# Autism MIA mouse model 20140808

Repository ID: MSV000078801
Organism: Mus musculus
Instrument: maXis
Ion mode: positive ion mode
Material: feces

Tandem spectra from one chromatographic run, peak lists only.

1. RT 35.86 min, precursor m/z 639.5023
mz:138.059; height:294 / mz:212.178; height:279 / mz:306.307; height:279 / mz:338.197; height:284 / mz:431.033; height:300 / mz:495.430; height:379 / mz:496.449; height:421 / mz:599.250; height:400 / mz:636.518; height:410 / mz:639.497; height:999

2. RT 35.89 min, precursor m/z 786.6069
mz:142.992; height:147 / mz:184.071; height:999 / mz:230.147; height:185 / mz:367.276; height:147 / mz:390.240; height:147 / mz:393.278; height:144 / mz:539.183; height:176 / mz:603.529; height:206 / mz:784.667; height:170 / mz:786.603; height:341

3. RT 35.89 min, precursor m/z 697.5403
mz:177.165; height:293 / mz:184.073; height:264 / mz:258.078; height:235 / mz:323.248; height:245 / mz:408.398; height:269 / mz:466.790; height:259 / mz:601.476; height:255 / mz:694.398; height:269 / mz:695.502; height:264 / mz:697.536; height:999

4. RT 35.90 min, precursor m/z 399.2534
mz:157.098; height:360 / mz:165.121; height:333 / mz:194.096; height:353 / mz:203.150; height:387 / mz:207.140; height:340 / mz:324.280; height:353 / mz:359.317; height:333 / mz:376.749; height:380 / mz:397.328; height:625 / mz:399.250; height:999

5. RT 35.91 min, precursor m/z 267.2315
mz:133.072; height:394 / mz:136.923; height:284 / mz:137.100; height:423 / mz:211.176; height:350 / mz:215.146; height:328 / mz:221.122; height:481 / mz:225.140; height:299 / mz:252.158; height:328 / mz:265.182; height:299 / mz:267.233; height:999

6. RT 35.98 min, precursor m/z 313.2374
mz:70.919; height:789 / mz:119.085; height:911 / mz:133.977; height:684 / mz:135.043; height:631 / mz:136.972; height:631 / mz:176.156; height:666 / mz:207.171; height:701 / mz:260.158; height:789 / mz:261.112; height:999 / mz:293.174; height:684

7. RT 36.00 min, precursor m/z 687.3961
mz:125.098; height:274 / mz:189.155; height:251 / mz:215.151; height:251 / mz:319.660; height:251 / mz:395.312; height:293 / mz:465.459; height:265 / mz:472.889; height:256 / mz:684.381; height:428 / mz:685.396; height:251 / mz:687.393; height:999

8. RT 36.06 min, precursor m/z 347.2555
mz:136.066; height:262 / mz:186.900; height:255 / mz:201.128; height:344 / mz:245.761; height:296 / mz:262.151; height:372 / mz:288.198; height:296 / mz:311.276; height:344 / mz:333.218; height:482 / mz:345.217; height:475 / mz:347.253; height:999

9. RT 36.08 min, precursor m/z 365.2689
mz:158.964; height:445 / mz:189.163; height:504 / mz:226.949; height:425 / mz:295.228; height:415 / mz:300.886; height:465 / mz:324.051; height:594 / mz:332.235; height:445 / mz:363.237; height:504 / mz:363.274; height:554 / mz:365.267; height:999

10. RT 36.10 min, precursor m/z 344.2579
mz:107.088; height:558 / mz:109.103; height:569 / mz:176.793; height:732 / mz:231.934; height:523 / mz:249.246; height:535 / mz:279.234; height:999 / mz:282.304; height:604 / mz:321.736; height:685 / mz:333.167; height:662 / mz:342.361; height:650

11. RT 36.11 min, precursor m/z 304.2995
mz:57.990; height:225 / mz:118.923; height:175 / mz:121.105; height:187 / mz:138.141; height:206 / mz:212.234; height:259 / mz:217.057; height:183 / mz:218.060; height:175 / mz:247.093; height:267 / mz:298.180; height:229 / mz:304.300; height:999

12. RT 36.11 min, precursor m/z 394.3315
mz:95.084; height:213 / mz:128.969; height:223 / mz:133.098; height:242 / mz:159.043; height:223 / mz:159.113; height:257 / mz:183.117; height:262 / mz:239.179; height:223 / mz:284.182; height:262 / mz:368.165; height:218 / mz:394.330; height:999
